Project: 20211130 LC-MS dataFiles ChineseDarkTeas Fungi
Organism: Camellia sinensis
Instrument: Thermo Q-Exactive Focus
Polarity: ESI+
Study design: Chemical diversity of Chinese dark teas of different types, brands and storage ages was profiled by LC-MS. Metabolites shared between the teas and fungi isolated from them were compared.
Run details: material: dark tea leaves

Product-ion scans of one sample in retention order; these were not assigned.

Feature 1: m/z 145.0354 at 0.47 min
60.987:0.038 78.997:0.071 80.993:0.031 97.008:0.145 99.004:0.059 100.112:0.170 104.009:0.042 122.019:1.000

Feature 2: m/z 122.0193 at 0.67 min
60.987:0.046 78.997:0.106 80.993:0.038 97.008:0.267 99.003:0.132 104.009:0.052 122.019:1.000

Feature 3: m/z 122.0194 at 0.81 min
60.987:0.044 78.997:0.104 80.993:0.035 97.008:0.256 99.003:0.130 104.009:0.043 122.019:1.000

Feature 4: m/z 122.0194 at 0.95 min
60.987:0.040 78.997:0.111 80.993:0.039 97.008:0.254 99.003:0.138 104.009:0.044 120.024:0.010 122.019:1.000

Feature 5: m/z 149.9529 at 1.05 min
60.987:0.067 78.997:0.046 80.993:0.181 97.007:0.137 99.004:0.501 104.009:0.210 105.963:0.962 122.020:1.000 126.999:0.057 132.004:0.206

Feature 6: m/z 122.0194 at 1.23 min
57.999:0.010 60.987:0.094 78.997:0.139 80.993:0.057 94.969:0.010 97.008:0.152 99.004:0.101 104.009:0.053 122.019:1.000

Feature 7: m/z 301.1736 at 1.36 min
74.097:0.057 80.905:0.042 95.019:0.037 125.021:0.031 140.068:1.000 184.095:0.486 198.985:0.043

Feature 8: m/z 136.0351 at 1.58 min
60.987:0.095 78.997:0.096 80.993:0.063 95.008:0.030 97.008:0.039 99.003:0.199 104.009:0.099 113.019:0.376 122.019:1.000 136.035:0.281

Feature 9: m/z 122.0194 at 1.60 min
60.987:0.106 78.997:0.150 80.993:0.064 97.008:0.179 99.003:0.118 104.009:0.038 117.910:0.021 122.019:1.000

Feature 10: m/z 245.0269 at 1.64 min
90.091:0.078 109.014:0.062 153.174:0.068 199.021:0.138 227.017:0.147 227.053:0.118 245.027:1.000

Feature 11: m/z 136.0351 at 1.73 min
78.997:0.064 80.993:0.048 97.008:0.164 99.003:0.221 104.009:0.055 111.023:0.048 113.019:0.380 122.019:1.000 136.035:0.284

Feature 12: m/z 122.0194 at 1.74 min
60.987:0.034 62.983:0.009 78.997:0.090 80.993:0.036 97.008:0.269 99.003:0.118 104.009:0.039 122.020:1.000

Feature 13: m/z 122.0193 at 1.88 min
60.987:0.050 78.997:0.103 80.993:0.040 97.008:0.257 99.003:0.122 104.009:0.056 122.019:1.000

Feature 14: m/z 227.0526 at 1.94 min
59.014:0.024 90.977:0.189 122.872:0.024 158.964:0.040 185.928:0.066 203.938:0.228 208.944:0.098 227.053:1.000

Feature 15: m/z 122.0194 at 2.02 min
60.987:0.038 78.997:0.083 80.993:0.031 97.008:0.252 99.003:0.123 104.009:0.037 120.024:0.010 122.019:1.000

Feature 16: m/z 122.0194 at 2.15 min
60.987:0.041 78.997:0.096 80.993:0.039 97.008:0.277 99.003:0.129 104.009:0.045 122.019:1.000

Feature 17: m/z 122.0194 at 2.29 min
60.987:0.037 78.997:0.093 80.993:0.038 97.008:0.248 99.003:0.128 104.009:0.044 120.024:0.010 122.019:1.000

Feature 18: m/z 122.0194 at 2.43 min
60.987:0.096 78.997:0.140 80.993:0.065 97.008:0.190 99.003:0.100 104.009:0.051 122.019:1.000

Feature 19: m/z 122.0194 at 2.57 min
60.987:0.038 78.997:0.100 80.993:0.033 97.008:0.266 99.003:0.134 104.009:0.035 120.024:0.010 122.019:1.000

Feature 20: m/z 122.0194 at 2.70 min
60.987:0.036 78.997:0.102 80.993:0.036 97.008:0.256 99.003:0.121 104.009:0.037 122.019:1.000

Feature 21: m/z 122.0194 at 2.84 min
60.987:0.033 78.997:0.079 80.993:0.039 97.008:0.256 99.003:0.131 104.009:0.042 122.019:1.000

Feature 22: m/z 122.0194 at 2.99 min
60.987:0.039 78.997:0.101 80.993:0.037 97.008:0.272 99.003:0.131 104.008:0.040 122.019:1.000

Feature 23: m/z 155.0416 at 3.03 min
56.965:0.492 72.937:0.217 90.948:0.241 108.958:0.059 113.964:0.220 114.015:0.066 123.020:0.379 125.060:0.080 131.974:0.167 132.026:1.000 141.031:0.130

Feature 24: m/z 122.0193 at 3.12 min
60.987:0.040 78.997:0.092 80.993:0.037 97.008:0.270 99.003:0.127 104.009:0.038 120.024:0.009 122.019:1.000

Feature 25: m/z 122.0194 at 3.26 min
60.987:0.086 62.982:0.006 78.997:0.130 80.993:0.061 97.008:0.193 99.003:0.124 104.009:0.049 120.024:0.007 122.019:1.000

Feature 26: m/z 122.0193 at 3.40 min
60.987:0.036 78.997:0.086 80.993:0.036 97.008:0.264 99.003:0.134 104.009:0.045 122.019:1.000

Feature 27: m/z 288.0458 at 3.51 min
133.024:0.041 148.011:0.097 149.019:0.042 161.019:0.052 176.007:0.086 177.014:0.064 189.013:0.050 189.986:0.069 204.002:0.052 205.009:0.076 215.154:0.038 216.790:0.042 219.025:0.080 221.028:0.037 235.020:0.087 242.041:0.050 247.020:1.000 265.030:0.489 270.034:0.042 283.041:0.293

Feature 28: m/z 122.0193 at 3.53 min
60.987:0.035 78.997:0.085 80.993:0.026 97.008:0.275 99.003:0.123 104.009:0.043 122.019:1.000

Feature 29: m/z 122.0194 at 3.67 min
60.987:0.042 78.997:0.084 80.993:0.034 97.008:0.276 99.003:0.134 104.009:0.044 122.019:1.000

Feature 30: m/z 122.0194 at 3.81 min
60.987:0.038 62.983:0.009 78.997:0.092 80.993:0.038 97.008:0.274 99.003:0.135 104.009:0.041 122.019:1.000

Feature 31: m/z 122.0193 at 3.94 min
60.987:0.032 78.997:0.084 79.018:0.009 80.993:0.034 97.008:0.283 99.003:0.139 104.009:0.048 122.019:1.000

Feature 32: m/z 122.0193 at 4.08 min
60.987:0.039 78.997:0.093 79.018:0.013 80.993:0.033 97.008:0.292 99.003:0.130 104.009:0.039 120.024:0.011 122.019:1.000

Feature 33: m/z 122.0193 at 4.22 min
60.987:0.102 73.060:0.010 78.997:0.139 80.993:0.063 82.982:0.009 97.008:0.177 99.003:0.115 104.009:0.059 122.019:1.000

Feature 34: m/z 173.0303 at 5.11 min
54.022:0.032 57.034:0.058 57.932:0.040 80.993:0.172 99.003:0.227 104.009:0.106 122.019:0.652 131.034:0.060 132.004:0.285 150.014:1.000 150.947:0.051

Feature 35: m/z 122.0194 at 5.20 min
56.965:0.133 60.987:0.025 70.013:0.048 78.997:0.079 79.018:0.193 80.993:0.027 88.023:0.073 97.008:0.297 99.003:0.127 104.009:0.029 122.019:1.000

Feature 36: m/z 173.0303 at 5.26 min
57.034:0.046 64.938:0.048 80.993:0.095 99.004:0.281 104.009:0.097 122.019:0.742 132.003:0.303 150.014:1.000

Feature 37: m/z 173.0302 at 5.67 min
57.034:0.046 80.993:0.042 97.008:0.061 99.003:0.275 104.009:0.058 122.019:0.739 126.998:0.031 127.076:0.034 131.034:0.094 132.004:0.199 150.014:1.000

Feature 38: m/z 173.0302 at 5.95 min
57.034:0.032 80.993:0.051 97.008:0.054 99.003:0.271 104.009:0.045 122.019:0.719 126.998:0.039 131.034:0.076 132.004:0.212 150.014:1.000 173.030:0.038

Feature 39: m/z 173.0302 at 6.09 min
57.034:0.043 78.997:0.037 80.993:0.062 97.008:0.065 99.003:0.277 104.009:0.066 122.019:0.715 126.998:0.032 131.034:0.093 132.004:0.228 150.014:1.000 173.030:0.033

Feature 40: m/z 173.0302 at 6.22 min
57.034:0.044 80.993:0.053 97.008:0.059 99.003:0.284 104.009:0.081 122.019:0.703 126.998:0.032 131.034:0.083 132.004:0.209 150.014:1.000

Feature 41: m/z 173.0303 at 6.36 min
80.993:0.052 97.008:0.071 99.003:0.287 104.009:0.069 122.019:0.758 131.034:0.080 132.004:0.220 149.979:0.030 150.014:1.000

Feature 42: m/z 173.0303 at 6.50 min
57.034:0.037 80.993:0.068 97.008:0.059 99.003:0.330 104.009:0.068 122.019:0.730 126.998:0.032 131.034:0.070 132.004:0.196 150.014:1.000

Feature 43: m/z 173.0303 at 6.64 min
57.034:0.041 80.993:0.055 97.008:0.062 99.003:0.279 104.009:0.066 122.019:0.770 131.034:0.073 132.004:0.205 150.014:1.000 173.030:0.032

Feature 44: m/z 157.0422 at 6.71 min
92.057:0.038 115.964:0.032 119.069:0.457 120.077:1.000 148.904:0.036 157.042:0.947

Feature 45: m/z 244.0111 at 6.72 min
120.076:0.077 129.065:0.052 156.039:0.081 157.042:0.484 202.044:0.067 203.048:0.289 237.291:0.055 244.011:1.000

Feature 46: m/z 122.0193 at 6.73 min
56.965:0.235 60.987:0.029 70.013:0.088 78.997:0.076 79.018:0.407 80.993:0.034 88.023:0.120 97.008:0.325 99.003:0.136 104.009:0.038 122.020:1.000

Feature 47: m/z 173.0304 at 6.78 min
57.034:0.041 80.993:0.059 97.008:0.057 99.004:0.285 104.009:0.056 122.020:0.774 126.999:0.032 131.034:0.069 132.004:0.219 150.014:1.000 173.030:0.033

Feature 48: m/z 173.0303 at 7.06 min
57.034:0.035 80.993:0.050 97.008:0.059 99.003:0.303 104.008:0.053 122.019:0.764 126.998:0.038 131.034:0.064 132.004:0.217 150.014:1.000

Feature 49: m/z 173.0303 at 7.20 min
57.034:0.036 80.993:0.054 97.008:0.055 99.003:0.263 104.009:0.062 122.019:0.728 126.998:0.040 131.034:0.072 132.004:0.218 150.014:1.000

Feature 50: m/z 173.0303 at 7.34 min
80.993:0.057 97.008:0.075 99.003:0.299 104.009:0.055 122.019:0.811 126.998:0.032 131.034:0.060 132.004:0.258 150.014:1.000

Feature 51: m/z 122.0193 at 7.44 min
56.965:0.250 60.987:0.030 70.013:0.106 78.997:0.087 79.018:0.388 80.993:0.035 88.023:0.151 97.008:0.320 99.003:0.131 104.009:0.029 120.024:0.012 122.019:1.000

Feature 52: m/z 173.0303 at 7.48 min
57.034:0.039 80.993:0.050 97.008:0.073 99.003:0.292 104.009:0.057 122.019:0.677 126.998:0.036 131.034:0.069 132.004:0.237 150.014:1.000

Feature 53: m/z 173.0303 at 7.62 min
57.034:0.034 80.993:0.050 97.008:0.074 99.003:0.290 104.009:0.080 122.019:0.794 131.034:0.060 132.004:0.223 150.014:1.000 173.030:0.033

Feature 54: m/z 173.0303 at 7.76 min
57.034:0.031 80.993:0.057 99.003:0.215 104.009:0.057 122.019:0.766 131.034:0.042 132.004:0.239 148.976:0.033 150.014:1.000

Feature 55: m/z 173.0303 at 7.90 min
57.034:0.033 80.993:0.043 97.008:0.063 99.003:0.273 104.009:0.061 122.019:0.755 126.999:0.034 131.034:0.058 132.004:0.230 148.977:0.032 150.014:1.000 173.030:0.031

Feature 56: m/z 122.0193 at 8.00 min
56.965:0.240 60.987:0.030 70.013:0.100 78.997:0.089 79.018:0.412 80.993:0.037 88.023:0.122 97.008:0.310 99.003:0.141 104.009:0.036 122.019:1.000

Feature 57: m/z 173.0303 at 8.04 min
57.034:0.034 78.997:0.030 80.993:0.052 97.008:0.055 99.003:0.294 104.009:0.065 122.019:0.723 131.034:0.035 132.004:0.221 150.014:1.000

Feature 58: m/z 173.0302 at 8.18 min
57.034:0.034 80.993:0.060 97.008:0.053 99.004:0.253 104.009:0.070 122.019:0.787 131.034:0.057 132.004:0.220 149.979:0.035 150.014:1.000

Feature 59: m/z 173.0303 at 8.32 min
57.034:0.043 80.993:0.051 97.008:0.070 99.003:0.312 104.009:0.078 122.019:0.839 126.998:0.032 131.034:0.043 132.004:0.205 150.014:1.000 173.030:0.041

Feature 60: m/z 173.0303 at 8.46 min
80.993:0.043 97.008:0.077 99.003:0.303 104.009:0.059 122.019:0.799 131.034:0.063 132.004:0.223 150.014:1.000 173.031:0.031

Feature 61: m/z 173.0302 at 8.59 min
60.987:0.031 80.993:0.106 99.003:0.205 104.009:0.125 122.019:0.613 126.998:0.033 131.034:0.043 132.004:0.255 150.014:1.000

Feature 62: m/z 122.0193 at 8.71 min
56.965:0.208 60.987:0.032 70.013:0.117 78.997:0.095 79.018:0.408 80.993:0.037 88.023:0.115 97.008:0.344 99.003:0.143 104.009:0.036 122.019:1.000

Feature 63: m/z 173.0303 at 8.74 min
57.034:0.031 80.993:0.053 97.008:0.063 99.003:0.326 104.009:0.055 122.019:0.751 126.998:0.030 131.034:0.051 132.004:0.214 150.014:1.000
